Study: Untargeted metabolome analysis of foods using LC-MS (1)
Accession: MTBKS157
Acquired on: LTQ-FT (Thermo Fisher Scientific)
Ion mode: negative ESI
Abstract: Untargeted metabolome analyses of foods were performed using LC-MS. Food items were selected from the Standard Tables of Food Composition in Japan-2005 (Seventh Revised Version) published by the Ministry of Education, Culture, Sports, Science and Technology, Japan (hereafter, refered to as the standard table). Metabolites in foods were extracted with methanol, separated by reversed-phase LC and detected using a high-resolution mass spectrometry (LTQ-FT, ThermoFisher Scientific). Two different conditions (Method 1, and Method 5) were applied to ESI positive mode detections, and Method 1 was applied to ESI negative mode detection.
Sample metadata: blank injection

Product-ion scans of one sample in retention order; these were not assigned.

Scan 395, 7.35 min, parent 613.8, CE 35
strong (>30%): 604.6 591.7 590.3 582.2 567.9 525.9 523.9
medium (5-30%): 595.8 569.8 468.1

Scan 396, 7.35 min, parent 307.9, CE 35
strong (>30%): 263.9
medium (5-30%): 290.1 261.0
weak (<5%): 276.8 261.8 254.0 245.4

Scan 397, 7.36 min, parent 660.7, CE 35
strong (>30%): 637.8 353.0
medium (5-30%): 636.9 619.2 617.0 614.9 596.8 592.4 572.6 262.9

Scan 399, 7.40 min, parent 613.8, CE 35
strong (>30%): 586.3 576.4 552.7 545.5 525.5
medium (5-30%): 591.5 590.0 581.4 571.4 523.3

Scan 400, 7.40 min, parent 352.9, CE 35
strong (>30%): 308.7 263.0
medium (5-30%): 307.0 265.0 218.8 190.8
weak (<5%): 334.8 324.8 316.4 280.7

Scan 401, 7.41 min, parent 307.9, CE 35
strong (>30%): 263.8
medium (5-30%): 261.1 218.0
weak (<5%): 290.0 289.3

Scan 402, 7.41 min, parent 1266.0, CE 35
strong (>30%): 1219.1 1197.2 1106.0 623.8
medium (5-30%): 1247.5 1223.5 1006.3

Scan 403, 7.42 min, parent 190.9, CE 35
strong (>30%): 146.9
weak (<5%): 145.0

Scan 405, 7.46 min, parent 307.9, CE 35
strong (>30%): 263.9
medium (5-30%): 289.8 289.1
weak (<5%): 263.1 262.0 260.9 235.9 181.0

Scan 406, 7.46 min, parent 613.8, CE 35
strong (>30%): 595.8 581.8 571.4 568.9
medium (5-30%): 606.3 577.4 525.9 524.3 523.2

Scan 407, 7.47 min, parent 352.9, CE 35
strong (>30%): 262.9
medium (5-30%): 308.9 306.8 191.1
weak (<5%): 326.1 280.8 219.0

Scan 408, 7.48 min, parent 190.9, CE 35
strong (>30%): 146.9

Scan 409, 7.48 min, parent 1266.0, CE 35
strong (>30%): 1106.0

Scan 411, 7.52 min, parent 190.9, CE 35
strong (>30%): 146.9

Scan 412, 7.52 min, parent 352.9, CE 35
strong (>30%): 262.9
medium (5-30%): 309.0 307.1 264.9 218.9 191.0
weak (<5%): 306.5 276.0

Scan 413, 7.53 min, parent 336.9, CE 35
strong (>30%): 293.0 292.4 291.0 262.9 246.9 191.0
medium (5-30%): 306.8 305.3 294.8 146.9

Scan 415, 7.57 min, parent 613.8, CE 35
strong (>30%): 605.9 595.8 567.8 467.8
medium (5-30%): 590.3 576.0 481.7 443.0 220.2

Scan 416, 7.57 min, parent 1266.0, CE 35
strong (>30%): 1105.8
medium (5-30%): 1245.6

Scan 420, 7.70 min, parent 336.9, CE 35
strong (>30%): 292.7 290.9 190.9
medium (5-30%): 319.1 308.7 306.9 293.3 263.0 207.1 147.0

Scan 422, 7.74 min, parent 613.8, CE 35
strong (>30%): 605.0 603.9 591.5 590.5 572.0 567.8 525.7 467.8
medium (5-30%): 598.6 552.1

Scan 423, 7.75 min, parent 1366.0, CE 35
strong (>30%): 1205.8

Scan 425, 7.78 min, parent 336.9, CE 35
strong (>30%): 314.0 292.9 291.0 191.0
medium (5-30%): 327.8 319.0 305.7 281.5 274.1 269.2

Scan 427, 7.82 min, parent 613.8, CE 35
strong (>30%): 595.5 567.8 525.7 524.0
medium (5-30%): 590.8 585.3 578.6 562.5 539.4 483.0

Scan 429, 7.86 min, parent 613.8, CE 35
strong (>30%): 604.2 590.7 586.7 583.0 570.1 567.8 541.8 527.0 524.1 467.7

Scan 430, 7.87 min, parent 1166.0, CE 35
strong (>30%): 1119.0 1006.0
medium (5-30%): 1146.2 1063.6 906.1

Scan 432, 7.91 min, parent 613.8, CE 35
strong (>30%): 591.4 590.4 582.0 581.3 567.9 542.7 525.1
medium (5-30%): 597.9 526.0 489.7

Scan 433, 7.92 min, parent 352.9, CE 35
strong (>30%): 262.9
medium (5-30%): 335.1 308.8 307.2 264.8 190.8
weak (<5%): 324.8 236.9 234.9 194.1

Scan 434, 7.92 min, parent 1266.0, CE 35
strong (>30%): 1105.7 738.9
medium (5-30%): 1106.4 1005.6

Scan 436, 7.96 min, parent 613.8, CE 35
strong (>30%): 580.5 570.2 567.9
medium (5-30%): 600.1 589.7 585.1 523.9 522.0 483.4 469.4

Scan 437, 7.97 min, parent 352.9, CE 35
strong (>30%): 262.9
medium (5-30%): 335.0 309.0 307.0 264.8
weak (<5%): 352.7 330.4 297.0 218.8 191.0

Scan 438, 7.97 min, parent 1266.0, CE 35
strong (>30%): 1105.9
medium (5-30%): 1006.1

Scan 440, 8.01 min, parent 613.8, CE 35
strong (>30%): 602.5 601.4 580.2 570.0 567.7 552.4
medium (5-30%): 595.9 592.3 591.0 467.9

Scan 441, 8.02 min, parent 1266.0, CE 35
strong (>30%): 1106.0
medium (5-30%): 1006.2 906.0

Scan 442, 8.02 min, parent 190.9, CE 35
strong (>30%): 146.8

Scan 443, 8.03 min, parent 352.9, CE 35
strong (>30%): 262.9
medium (5-30%): 334.9 308.7 264.9
weak (<5%): 307.9 307.1 306.1 295.0 219.0 190.9

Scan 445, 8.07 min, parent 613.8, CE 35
strong (>30%): 605.4 604.3 590.3 587.9 575.9 567.6 541.2 525.5 469.9 341.2

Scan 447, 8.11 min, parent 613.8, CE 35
strong (>30%): 604.5 591.1 590.3 578.0 570.5 545.7 467.1 440.7
medium (5-30%): 568.0 514.0

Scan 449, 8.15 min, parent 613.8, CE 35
strong (>30%): 558.8 540.9 513.9

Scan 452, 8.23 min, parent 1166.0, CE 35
strong (>30%): 1006.2
medium (5-30%): 1112.6
weak (<5%): 906.3

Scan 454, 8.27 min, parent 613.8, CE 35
strong (>30%): 598.1 595.3 585.6 570.4 567.8 526.0
medium (5-30%): 606.0 593.9 569.8 558.1

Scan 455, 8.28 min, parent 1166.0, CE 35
strong (>30%): 1005.9 906.2
medium (5-30%): 1147.3 806.1

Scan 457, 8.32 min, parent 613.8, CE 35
strong (>30%): 603.5 595.7 590.9 570.4 568.7 549.6 546.3 525.5 523.9 264.2

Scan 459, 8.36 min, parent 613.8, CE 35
strong (>30%): 604.8 591.4 590.8 526.0
medium (5-30%): 592.6 585.8 570.0 569.3 525.3 468.1

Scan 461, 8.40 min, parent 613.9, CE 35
strong (>30%): 570.5 569.7 567.9
medium (5-30%): 595.9 590.8 540.3 525.9 523.6 507.7 480.1

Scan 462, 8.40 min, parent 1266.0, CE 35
strong (>30%): 1106.1
medium (5-30%): 1223.8 1035.5 906.1 469.8

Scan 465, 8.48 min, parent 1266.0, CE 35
strong (>30%): 1105.9
medium (5-30%): 1259.4 679.2

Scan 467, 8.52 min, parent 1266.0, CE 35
strong (>30%): 1105.9
medium (5-30%): 1225.9 1006.1

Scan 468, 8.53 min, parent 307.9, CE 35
strong (>30%): 263.9
medium (5-30%): 289.5 260.9 217.6
weak (<5%): 261.9

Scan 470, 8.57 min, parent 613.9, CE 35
strong (>30%): 541.5 525.5 468.1

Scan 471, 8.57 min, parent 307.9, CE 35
strong (>30%): 264.0 261.2

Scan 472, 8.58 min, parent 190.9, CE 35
strong (>30%): 146.8

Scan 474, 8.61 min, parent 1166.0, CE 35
strong (>30%): 1006.1
weak (<5%): 905.9

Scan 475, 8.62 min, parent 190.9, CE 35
strong (>30%): 146.9

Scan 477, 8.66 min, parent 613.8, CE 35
strong (>30%): 595.6 590.8 570.9 569.8 567.8 479.8
medium (5-30%): 574.8 537.7 516.3

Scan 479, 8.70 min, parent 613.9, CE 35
strong (>30%): 605.0 594.1 590.4 589.8 582.1 580.7 567.7 531.3
medium (5-30%): 543.8 435.9

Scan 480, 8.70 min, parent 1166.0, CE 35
strong (>30%): 1006.0 905.9
medium (5-30%): 1151.8 1132.7 1131.6 744.0

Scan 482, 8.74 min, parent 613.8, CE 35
strong (>30%): 540.0 523.9

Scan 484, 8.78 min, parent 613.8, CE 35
strong (>30%): 595.7 590.5 571.0 570.1 567.8 525.9 480.0 454.0
medium (5-30%): 546.1 499.7

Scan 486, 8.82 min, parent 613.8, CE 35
strong (>30%): 600.5 595.7 595.0 590.5 567.7 479.3
medium (5-30%): 596.7 591.3 526.0 523.9

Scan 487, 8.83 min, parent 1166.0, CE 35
strong (>30%): 1006.1
medium (5-30%): 1077.3 906.4
weak (<5%): 1119.4 644.0

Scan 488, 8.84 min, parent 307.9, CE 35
strong (>30%): 263.8
medium (5-30%): 289.9 261.0
weak (<5%): 271.5 262.2 259.9 246.7 225.1 210.8

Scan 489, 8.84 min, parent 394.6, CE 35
strong (>30%): 380.0 377.1 350.9 348.9 347.1 340.2 339.1 203.1 151.2
medium (5-30%): 365.2

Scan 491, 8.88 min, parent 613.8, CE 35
strong (>30%): 590.3 586.0 542.9 523.7

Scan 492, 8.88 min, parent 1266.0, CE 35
strong (>30%): 1105.9 1006.1
medium (5-30%): 1229.8

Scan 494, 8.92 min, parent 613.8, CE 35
strong (>30%): 567.6

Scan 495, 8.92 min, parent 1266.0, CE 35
strong (>30%): 1198.3 1106.1 1006.0

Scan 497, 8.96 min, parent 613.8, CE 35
strong (>30%): 595.8 569.7 567.9 525.8 523.7 283.1
medium (5-30%): 590.4 435.0 399.0 386.3

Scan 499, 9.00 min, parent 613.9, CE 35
strong (>30%): 595.3 571.1 569.5 567.9 525.9 467.4
medium (5-30%): 588.8 570.1 567.2 523.6

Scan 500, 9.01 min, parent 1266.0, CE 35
strong (>30%): 1106.1

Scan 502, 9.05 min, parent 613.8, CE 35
strong (>30%): 595.4 567.9
medium (5-30%): 582.9 581.3 568.9 558.9 550.1 545.6 467.1 452.8

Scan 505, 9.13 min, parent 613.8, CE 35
strong (>30%): 590.1 579.6 577.9 569.8 567.5
medium (5-30%): 591.0 582.4 539.7 525.8
weak (<5%): 523.9

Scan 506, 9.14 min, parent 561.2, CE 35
strong (>30%): 552.8 551.9 518.4 470.8
medium (5-30%): 514.9 414.8

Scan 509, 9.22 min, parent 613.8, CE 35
strong (>30%): 595.8 590.2 580.2 567.4
medium (5-30%): 604.7 590.8 569.2 549.7 535.8 436.5

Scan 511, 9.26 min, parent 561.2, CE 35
strong (>30%): 542.8 537.8 514.7 498.9 489.1 423.1 414.7
medium (5-30%): 517.0 497.9 412.9

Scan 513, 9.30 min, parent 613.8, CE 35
strong (>30%): 595.7 590.7 554.4 526.3
medium (5-30%): 584.6 574.6 567.2 524.9 272.1 186.6

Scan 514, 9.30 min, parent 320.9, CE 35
strong (>30%): 276.8 174.9
medium (5-30%): 274.8 230.9
weak (<5%): 113.0

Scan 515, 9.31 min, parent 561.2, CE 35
strong (>30%): 551.5 538.4 515.0 414.9
medium (5-30%): 543.8 532.8 516.7 491.7 486.9 343.7

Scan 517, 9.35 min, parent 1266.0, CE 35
strong (>30%): 1106.0
medium (5-30%): 1219.2 1006.0

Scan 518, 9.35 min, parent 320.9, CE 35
strong (>30%): 276.9 175.0
medium (5-30%): 302.8 275.0 230.9
weak (<5%): 303.4 285.1 255.1 246.8

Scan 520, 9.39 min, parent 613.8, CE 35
strong (>30%): 525.7 467.9 365.6

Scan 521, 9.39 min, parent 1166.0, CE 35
strong (>30%): 1006.0
medium (5-30%): 1075.6
weak (<5%): 905.9

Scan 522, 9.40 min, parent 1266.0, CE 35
strong (>30%): 1219.2 1106.1

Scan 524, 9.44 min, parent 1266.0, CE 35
strong (>30%): 1118.9 1106.1
medium (5-30%): 905.9

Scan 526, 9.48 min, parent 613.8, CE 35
strong (>30%): 613.6 595.9 592.3 591.3 590.3 570.1 567.8 532.3 507.9
medium (5-30%): 531.0

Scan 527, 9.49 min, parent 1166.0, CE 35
strong (>30%): 1006.0 906.1
medium (5-30%): 1142.6 1119.7 1006.7 806.0
weak (<5%): 1078.1

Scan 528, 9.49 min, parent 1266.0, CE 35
strong (>30%): 1006.1
medium (5-30%): 1106.1

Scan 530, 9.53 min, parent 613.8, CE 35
strong (>30%): 598.5 595.8 591.6 567.9
medium (5-30%): 592.6 586.2 584.6 569.9 523.5 453.3

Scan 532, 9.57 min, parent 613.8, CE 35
strong (>30%): 596.0 591.9 591.3 590.3 585.9 567.8 546.7 544.8 525.5
medium (5-30%): 597.7

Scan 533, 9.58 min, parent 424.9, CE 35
strong (>30%): 406.6 405.4 381.0 353.3 336.8 233.8
medium (5-30%): 415.4 407.3 389.4 351.1

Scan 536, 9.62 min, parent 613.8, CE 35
strong (>30%): 604.8 591.3 581.5 574.4 569.9 549.0 525.5
medium (5-30%): 595.9 546.2 523.9

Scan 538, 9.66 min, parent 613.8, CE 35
strong (>30%): 605.2 590.5 577.0 567.8 501.7
medium (5-30%): 604.4 566.3 525.9 476.3 462.0

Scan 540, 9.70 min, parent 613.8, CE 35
strong (>30%): 605.0 603.8 599.9 591.0 590.0 575.9 569.7 568.0
medium (5-30%): 580.5 523.4

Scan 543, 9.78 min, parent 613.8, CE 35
strong (>30%): 590.6 581.8 567.8
medium (5-30%): 580.5 572.3 569.8 568.5 540.3 524.8 467.9

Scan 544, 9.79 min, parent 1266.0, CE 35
strong (>30%): 1106.0
medium (5-30%): 1265.8 1005.7 988.0

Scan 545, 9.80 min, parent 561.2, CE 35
strong (>30%): 552.7 551.9 544.1 542.6 538.2 518.5 516.9 514.9 498.9 347.1

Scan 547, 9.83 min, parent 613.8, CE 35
strong (>30%): 604.9 590.2 570.4 567.8
medium (5-30%): 613.7 591.0 542.5 524.0 479.9 305.1

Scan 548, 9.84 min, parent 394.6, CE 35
strong (>30%): 385.7 379.0 377.1 376.0 349.8 348.1 327.0 279.7
medium (5-30%): 348.8 321.0

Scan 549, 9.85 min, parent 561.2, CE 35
strong (>30%): 551.7 543.5 542.7 538.2 519.8 517.6 498.6
medium (5-30%): 537.0 532.5 472.7

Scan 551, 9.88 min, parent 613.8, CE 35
strong (>30%): 590.5 577.9 576.3
medium (5-30%): 604.5 596.1 581.9 526.0 523.9 522.9 468.0

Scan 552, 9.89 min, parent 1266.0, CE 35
strong (>30%): 1106.1

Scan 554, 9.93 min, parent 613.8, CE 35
strong (>30%): 613.8 604.5 595.7 590.5 582.5 567.9 472.9 416.2
medium (5-30%): 569.7 523.9

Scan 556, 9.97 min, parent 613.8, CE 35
strong (>30%): 596.2 590.8 575.5 567.8 567.0 560.6 525.8
medium (5-30%): 604.9 479.6 467.0

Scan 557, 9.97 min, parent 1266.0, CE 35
strong (>30%): 1105.9 824.0

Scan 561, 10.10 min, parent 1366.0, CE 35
strong (>30%): 1343.4

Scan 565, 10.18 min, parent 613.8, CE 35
strong (>30%): 600.3 595.8 525.6
medium (5-30%): 591.0 581.3 568.1 561.4 541.4 481.7 247.5

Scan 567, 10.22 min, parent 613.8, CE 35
strong (>30%): 604.5 595.5 591.3 590.3 586.4 572.3 567.7 540.8 482.9 374.5

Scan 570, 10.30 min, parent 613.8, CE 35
strong (>30%): 595.8 568.5 541.8
medium (5-30%): 592.3 590.7 546.0 541.2 540.3 524.2 404.0

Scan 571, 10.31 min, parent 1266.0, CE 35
strong (>30%): 1233.8 1106.0
weak (<5%): 1219.6

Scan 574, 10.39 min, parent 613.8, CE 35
strong (>30%): 595.6 567.8 545.1 477.9 362.0

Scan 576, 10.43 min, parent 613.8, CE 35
strong (>30%): 585.2 567.9 539.9 478.0 433.6
medium (5-30%): 590.8 569.6 546.2 529.2 410.4

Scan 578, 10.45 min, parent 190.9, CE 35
strong (>30%): 146.9

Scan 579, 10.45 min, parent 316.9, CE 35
strong (>30%): 248.9
medium (5-30%): 181.0
weak (<5%): 272.9 271.0 112.9

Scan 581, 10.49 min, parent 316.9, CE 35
strong (>30%): 248.9
medium (5-30%): 180.9
weak (<5%): 273.0 271.1

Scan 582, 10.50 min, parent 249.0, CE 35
strong (>30%): 180.9 112.9
weak (<5%): 221.4 205.0 203.0

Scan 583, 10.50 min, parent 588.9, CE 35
strong (>30%): 520.7 452.9
medium (5-30%): 570.6 486.9 452.2 384.8 316.9
weak (<5%): 542.8 526.4 248.8

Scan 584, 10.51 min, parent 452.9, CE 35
strong (>30%): 384.8 316.9
medium (5-30%): 249.0
weak (<5%): 434.6 410.1 180.8

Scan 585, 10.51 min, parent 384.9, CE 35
strong (>30%): 316.8 249.0
medium (5-30%): 367.0 356.8 338.9 180.9 113.0
weak (<5%): 341.1 299.0 290.9

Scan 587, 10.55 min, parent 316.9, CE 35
strong (>30%): 248.9
medium (5-30%): 272.8 180.9 112.9
weak (<5%): 298.8 271.0
